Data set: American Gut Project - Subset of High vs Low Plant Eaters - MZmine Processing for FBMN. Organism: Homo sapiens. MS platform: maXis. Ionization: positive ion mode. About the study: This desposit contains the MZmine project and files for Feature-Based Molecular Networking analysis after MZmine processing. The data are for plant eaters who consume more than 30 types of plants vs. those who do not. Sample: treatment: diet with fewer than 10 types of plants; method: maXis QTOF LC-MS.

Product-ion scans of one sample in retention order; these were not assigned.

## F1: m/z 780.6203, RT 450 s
{mz:83.0852 ab:15 | mz:97.1010 ab:19 | mz:117.0894 ab:28 | mz:143.1062 ab:62 | mz:144.1090 ab:18 | mz:170.1210 ab:30 | mz:171.1373 ab:98 | mz:173.1306 ab:20 | mz:199.1688 ab:43 | mz:227.2000 ab:482 | mz:228.2007 ab:42 | mz:255.2333 ab:102 | mz:256.2377 ab:17 | mz:283.2639 ab:54 | mz:286.2037 ab:14 | mz:311.2937 ab:110 | mz:312.2952 ab:25 | mz:367.3576 ab:116 | mz:368.3632 ab:32 | mz:425.4175 ab:17 | mz:777.5523 ab:22 | mz:780.6209 ab:999}

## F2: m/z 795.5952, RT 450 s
{mz:87.0431 ab:10 | mz:117.0909 ab:22 | mz:156.0970 ab:11 | mz:171.1380 ab:52 | mz:199.1684 ab:151 | mz:200.1753 ab:17 | mz:227.2001 ab:999 | mz:228.2041 ab:150 | mz:229.2039 ab:20 | mz:255.2319 ab:161 | mz:256.2324 ab:21 | mz:271.2237 ab:14 | mz:283.2608 ab:42 | mz:284.2703 ab:15 | mz:309.2847 ab:12 | mz:311.2933 ab:11 | mz:359.2809 ab:15}

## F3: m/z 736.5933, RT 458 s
{mz:119.0850 ab:37 | mz:133.0847 ab:25 | mz:143.1063 ab:136 | mz:144.1106 ab:25 | mz:171.1363 ab:37 | mz:177.1082 ab:23 | mz:199.1704 ab:39 | mz:201.1780 ab:24 | mz:227.1999 ab:397 | mz:255.2322 ab:76 | mz:283.2661 ab:82 | mz:284.2720 ab:24 | mz:309.2774 ab:46 | mz:311.2947 ab:218 | mz:312.2982 ab:67 | mz:357.2908 ab:19 | mz:359.2956 ab:19 | mz:367.3542 ab:133 | mz:393.3748 ab:24 | mz:733.5010 ab:21 | mz:734.4971 ab:28 | mz:736.5944 ab:999}

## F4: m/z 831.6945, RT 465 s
{mz:283.2636 ab:999 | mz:284.2666 ab:180 | mz:285.2707 ab:21 | mz:311.2948 ab:960 | mz:312.2980 ab:165 | mz:313.3011 ab:35 | mz:829.6052 ab:110}

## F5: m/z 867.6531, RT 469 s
{mz:98.9840 ab:146 | mz:116.9950 ab:13 | mz:171.1385 ab:71 | mz:199.1700 ab:32 | mz:227.2003 ab:974 | mz:228.2039 ab:152 | mz:255.2317 ab:999 | mz:256.2359 ab:159 | mz:267.1708 ab:28 | mz:283.2648 ab:33 | mz:299.2596 ab:10 | mz:311.2954 ab:63 | mz:312.2982 ab:18 | mz:359.2785 ab:18 | mz:387.3127 ab:21 | mz:435.3618 ab:38 | mz:533.2585 ab:12 | mz:593.2770 ab:21 | mz:807.6125 ab:15}

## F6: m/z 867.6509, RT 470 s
{mz:98.9842 ab:111 | mz:171.1378 ab:41 | mz:199.1699 ab:37 | mz:227.2003 ab:912 | mz:228.2038 ab:146 | mz:255.2317 ab:999 | mz:256.2350 ab:162 | mz:257.2389 ab:18 | mz:267.1720 ab:19 | mz:283.2622 ab:38 | mz:299.2550 ab:12 | mz:311.2950 ab:45 | mz:359.2796 ab:26 | mz:387.3108 ab:22 | mz:435.3578 ab:27 | mz:533.2552 ab:15 | mz:592.2695 ab:16 | mz:593.2742 ab:19 | mz:807.6201 ab:24}

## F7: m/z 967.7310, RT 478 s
{mz:133.0859 ab:14 | mz:227.2004 ab:999 | mz:228.2050 ab:128 | mz:229.2046 ab:11 | mz:255.2316 ab:979 | mz:256.2352 ab:160 | mz:257.2383 ab:14 | mz:271.2266 ab:17 | mz:283.2632 ab:960 | mz:284.2664 ab:179 | mz:285.2704 ab:19 | mz:299.2585 ab:15 | mz:327.2906 ab:11 | mz:359.2781 ab:26 | mz:387.3104 ab:26 | mz:415.3420 ab:23}

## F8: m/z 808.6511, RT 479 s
{mz:95.0853 ab:6 | mz:117.0875 ab:6 | mz:171.1358 ab:38 | mz:172.1433 ab:6 | mz:199.1681 ab:57 | mz:215.1429 ab:7 | mz:227.2006 ab:208 | mz:228.2024 ab:37 | mz:255.2320 ab:247 | mz:256.2347 ab:34 | mz:260.1769 ab:7 | mz:283.2642 ab:21 | mz:306.1740 ab:6 | mz:309.2824 ab:40 | mz:311.2955 ab:38 | mz:312.3015 ab:12 | mz:334.1605 ab:6 | mz:387.3099 ab:7 | mz:403.3029 ab:7 | mz:806.5706 ab:7 | mz:806.6330 ab:22 | mz:808.6520 ab:999}

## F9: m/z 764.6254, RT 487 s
{mz:95.0837 ab:7 | mz:151.1486 ab:5 | mz:171.1367 ab:12 | mz:199.1687 ab:33 | mz:227.2004 ab:227 | mz:228.2026 ab:31 | mz:255.2322 ab:210 | mz:256.2364 ab:20 | mz:283.2638 ab:37 | mz:309.2765 ab:12 | mz:310.2797 ab:5 | mz:311.2917 ab:28 | mz:343.2825 ab:6 | mz:396.8255 ab:5 | mz:403.2653 ab:5 | mz:527.7903 ab:5 | mz:762.5980 ab:8 | mz:764.6245 ab:999}

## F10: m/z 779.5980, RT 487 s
{mz:95.0850 ab:12 | mz:171.1357 ab:12 | mz:199.1679 ab:70 | mz:200.1730 ab:11 | mz:227.2004 ab:977 | mz:228.2037 ab:95 | mz:229.2048 ab:11 | mz:255.2317 ab:999 | mz:256.2346 ab:162 | mz:257.2365 ab:15 | mz:283.2624 ab:96 | mz:719.5490 ab:11}

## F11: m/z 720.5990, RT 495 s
{mz:85.1021 ab:12 | mz:159.1155 ab:9 | mz:171.1284 ab:9 | mz:172.1161 ab:8 | mz:191.1454 ab:10 | mz:199.1676 ab:66 | mz:227.2006 ab:197 | mz:228.2021 ab:30 | mz:255.1997 ab:7 | mz:255.2336 ab:200 | mz:256.2361 ab:31 | mz:283.2613 ab:16 | mz:308.2941 ab:44 | mz:309.2856 ab:19 | mz:310.2819 ab:12 | mz:311.2923 ab:35 | mz:313.3040 ab:16 | mz:363.2172 ab:8 | mz:387.3206 ab:8 | mz:395.3931 ab:31 | mz:718.5949 ab:10 | mz:720.6004 ab:999}

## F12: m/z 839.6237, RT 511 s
{mz:227.1997 ab:67 | mz:228.2036 ab:25 | mz:283.2620 ab:8 | mz:309.2772 ab:33 | mz:310.2821 ab:38 | mz:311.2899 ab:11 | mz:835.6698 ab:54 | mz:836.6834 ab:45 | mz:837.6820 ab:17 | mz:839.6230 ab:999}

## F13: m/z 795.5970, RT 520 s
{mz:87.0443 ab:8 | mz:227.1998 ab:49 | mz:228.2031 ab:23 | mz:256.2363 ab:7 | mz:283.2628 ab:6 | mz:309.2777 ab:31 | mz:310.2784 ab:24 | mz:311.2944 ab:10 | mz:791.5645 ab:5 | mz:791.6487 ab:17 | mz:792.5606 ab:7 | mz:792.6503 ab:29 | mz:793.5276 ab:9 | mz:793.6543 ab:255 | mz:795.5961 ab:999}

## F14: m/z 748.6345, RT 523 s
{mz:81.0695 ab:8 | mz:83.0511 ab:8 | mz:89.0577 ab:11 | mz:141.0959 ab:8 | mz:171.1353 ab:12 | mz:199.1677 ab:10 | mz:227.1667 ab:9 | mz:227.2019 ab:508 | mz:228.2044 ab:71 | mz:255.2324 ab:70 | mz:269.1404 ab:8 | mz:283.2626 ab:156 | mz:284.2660 ab:21 | mz:309.2778 ab:346 | mz:310.2809 ab:77 | mz:311.2931 ab:32 | mz:552.4011 ab:11 | mz:634.3908 ab:8 | mz:745.4175 ab:10 | mz:745.5239 ab:8 | mz:746.6131 ab:81 | mz:748.6304 ab:999}

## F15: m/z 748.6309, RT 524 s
{mz:85.1010 ab:10 | mz:95.0873 ab:12 | mz:123.1214 ab:9 | mz:227.2004 ab:504 | mz:228.1792 ab:9 | mz:228.2047 ab:83 | mz:229.2106 ab:9 | mz:255.2290 ab:49 | mz:256.2323 ab:14 | mz:271.2284 ab:9 | mz:283.2618 ab:116 | mz:284.2679 ab:37 | mz:309.2802 ab:379 | mz:310.2831 ab:92 | mz:311.2792 ab:8 | mz:359.2810 ab:10 | mz:411.2740 ab:12 | mz:469.3079 ab:17 | mz:541.3314 ab:8 | mz:745.5357 ab:23 | mz:746.6165 ab:112 | mz:748.6293 ab:999}

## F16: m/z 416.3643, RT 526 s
{mz:95.0835 ab:15 | mz:107.0507 ab:30 | mz:111.0461 ab:16 | mz:121.0655 ab:21 | mz:122.0751 ab:29 | mz:123.0804 ab:74 | mz:124.0837 ab:15 | mz:135.0807 ab:31 | mz:137.0601 ab:17 | mz:149.0965 ab:24 | mz:150.0674 ab:107 | mz:151.0753 ab:999 | mz:152.0771 ab:104 | mz:173.0949 ab:29 | mz:176.0804 ab:45 | mz:177.0877 ab:76 | mz:187.1115 ab:23 | mz:191.1066 ab:184 | mz:192.1126 ab:30 | mz:205.1221 ab:50 | mz:206.1258 ab:18 | mz:416.3634 ab:844}

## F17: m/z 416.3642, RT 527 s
{mz:95.0841 ab:37 | mz:105.0695 ab:24 | mz:107.0469 ab:54 | mz:111.1142 ab:25 | mz:122.0719 ab:32 | mz:123.0803 ab:137 | mz:135.0811 ab:53 | mz:137.0605 ab:41 | mz:138.0642 ab:35 | mz:149.0949 ab:26 | mz:150.0662 ab:140 | mz:151.0748 ab:999 | mz:152.0816 ab:138 | mz:159.0768 ab:34 | mz:164.0825 ab:31 | mz:165.0898 ab:23 | mz:176.0802 ab:26 | mz:177.0906 ab:86 | mz:191.1060 ab:194 | mz:205.1227 ab:78 | mz:397.3379 ab:23 | mz:416.3636 ab:961}

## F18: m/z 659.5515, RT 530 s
{mz:79.0536 ab:11 | mz:83.0855 ab:18 | mz:89.0589 ab:14 | mz:95.0858 ab:32 | mz:97.0656 ab:11 | mz:109.1005 ab:13 | mz:121.1003 ab:10 | mz:133.0859 ab:14 | mz:135.1169 ab:23 | mz:149.1335 ab:13 | mz:163.1487 ab:10 | mz:227.2000 ab:987 | mz:228.2027 ab:134 | mz:255.2318 ab:866 | mz:256.2355 ab:155 | mz:265.2553 ab:12 | mz:283.2628 ab:999 | mz:284.2671 ab:183 | mz:311.2956 ab:88 | mz:359.2906 ab:30 | mz:360.2998 ab:16}

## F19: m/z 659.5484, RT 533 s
{mz:95.0864 ab:16 | mz:199.1684 ab:44 | mz:227.2013 ab:999 | mz:228.2028 ab:144 | mz:255.2326 ab:927 | mz:256.2361 ab:127 | mz:257.2320 ab:17 | mz:283.2642 ab:954 | mz:284.2678 ab:192 | mz:285.2659 ab:10 | mz:311.2957 ab:49}

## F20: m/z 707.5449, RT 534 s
{mz:119.0520 ab:5 | mz:190.1225 ab:10 | mz:227.1998 ab:36 | mz:228.2061 ab:10 | mz:245.1333 ab:6 | mz:255.2350 ab:13 | mz:283.2624 ab:10 | mz:284.2667 ab:5 | mz:309.2807 ab:12 | mz:310.2775 ab:7 | mz:310.3143 ab:5 | mz:322.1586 ab:8 | mz:350.1612 ab:5 | mz:425.2840 ab:7 | mz:462.2892 ab:10 | mz:704.4894 ab:22 | mz:704.5391 ab:10 | mz:704.6021 ab:104 | mz:705.5454 ab:18 | mz:705.6071 ab:52 | mz:707.5433 ab:999}

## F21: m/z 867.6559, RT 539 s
{mz:98.9844 ab:11 | mz:122.1070 ab:6 | mz:227.2034 ab:13 | mz:253.2122 ab:8 | mz:255.2310 ab:86 | mz:256.2330 ab:27 | mz:283.2613 ab:28 | mz:309.2773 ab:57 | mz:310.2820 ab:47 | mz:311.2955 ab:34 | mz:312.2975 ab:15 | mz:435.3574 ab:8 | mz:460.2257 ab:7 | mz:533.2584 ab:8 | mz:585.3928 ab:11 | mz:593.2766 ab:7 | mz:639.4439 ab:8 | mz:649.4920 ab:6 | mz:863.6990 ab:34 | mz:864.7135 ab:161 | mz:865.7197 ab:66 | mz:867.6564 ab:999}

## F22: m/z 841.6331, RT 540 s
{mz:156.0473 ab:12 | mz:227.2000 ab:78 | mz:228.2039 ab:14 | mz:255.2323 ab:280 | mz:256.2347 ab:42 | mz:281.2460 ab:13 | mz:283.2612 ab:46 | mz:284.2690 ab:20 | mz:292.3046 ab:13 | mz:297.2789 ab:112 | mz:307.2648 ab:18 | mz:309.2785 ab:284 | mz:310.2815 ab:52 | mz:311.2928 ab:158 | mz:312.2936 ab:55 | mz:696.4785 ab:13 | mz:837.6047 ab:26 | mz:837.6833 ab:40 | mz:838.6016 ab:13 | mz:838.6725 ab:23 | mz:839.6074 ab:14 | mz:841.6388 ab:999}

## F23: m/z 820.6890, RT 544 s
{mz:81.0677 ab:13 | mz:96.0873 ab:11 | mz:115.0746 ab:14 | mz:162.9927 ab:11 | mz:183.1782 ab:11 | mz:203.1825 ab:13 | mz:227.2000 ab:58 | mz:255.2311 ab:392 | mz:255.2786 ab:11 | mz:256.2331 ab:54 | mz:257.2294 ab:15 | mz:283.2599 ab:97 | mz:284.2666 ab:24 | mz:309.2776 ab:252 | mz:310.2839 ab:81 | mz:311.2915 ab:106 | mz:313.2968 ab:11 | mz:343.2911 ab:12 | mz:353.3069 ab:15 | mz:818.0621 ab:12 | mz:818.6736 ab:132 | mz:820.6876 ab:999}

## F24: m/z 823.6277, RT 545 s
{mz:227.2002 ab:39 | mz:228.1993 ab:11 | mz:255.2320 ab:90 | mz:256.2363 ab:28 | mz:283.2637 ab:32 | mz:284.2661 ab:6 | mz:309.2788 ab:29 | mz:310.2827 ab:19 | mz:311.2922 ab:27 | mz:312.2950 ab:8 | mz:819.6661 ab:24 | mz:820.6895 ab:367 | mz:821.4108 ab:6 | mz:821.6904 ab:176 | mz:823.6273 ab:999}

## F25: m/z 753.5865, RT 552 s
{mz:227.2017 ab:7 | mz:255.2342 ab:33 | mz:256.2405 ab:8 | mz:285.2711 ab:5 | mz:309.2779 ab:19 | mz:312.3013 ab:10 | mz:749.6255 ab:5 | mz:750.6358 ab:5 | mz:753.5859 ab:999}

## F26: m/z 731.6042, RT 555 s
{mz:95.0859 ab:25 | mz:125.0939 ab:16 | mz:208.0646 ab:18 | mz:227.2016 ab:999 | mz:228.2036 ab:102 | mz:229.2051 ab:37 | mz:255.2319 ab:763 | mz:256.2366 ab:129 | mz:283.2633 ab:711 | mz:284.2642 ab:148 | mz:285.2626 ab:22 | mz:304.2300 ab:18 | mz:311.2941 ab:983 | mz:312.3022 ab:186 | mz:313.3089 ab:17 | mz:359.2912 ab:20 | mz:404.3034 ab:14 | mz:456.3380 ab:17 | mz:461.2476 ab:16 | mz:465.3441 ab:22 | mz:686.4285 ab:43 | mz:728.6278 ab:21}

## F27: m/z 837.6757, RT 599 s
{mz:311.2899 ab:41 | mz:312.2977 ab:25 | mz:553.4056 ab:6 | mz:833.7158 ab:7 | mz:837.6781 ab:999}

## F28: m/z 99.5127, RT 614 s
{mz:87.0050 ab:216 | mz:90.5061 ab:216 | mz:97.0097 ab:999 | mz:98.0071 ab:253 | mz:99.5107 ab:117}

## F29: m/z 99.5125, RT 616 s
{mz:74.9399 ab:22 | mz:78.9995 ab:32 | mz:83.9967 ab:18 | mz:87.0048 ab:289 | mz:87.0697 ab:25 | mz:88.0043 ab:207 | mz:89.0002 ab:32 | mz:92.9509 ab:16 | mz:96.0091 ab:170 | mz:97.0095 ab:999 | mz:98.0094 ab:71}

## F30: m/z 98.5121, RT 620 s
{mz:74.9500 ab:42 | mz:86.0056 ab:63 | mz:87.0041 ab:999 | mz:89.9510 ab:37 | mz:92.9498 ab:39 | mz:95.0134 ab:75 | mz:96.0097 ab:280 | mz:97.0094 ab:148}
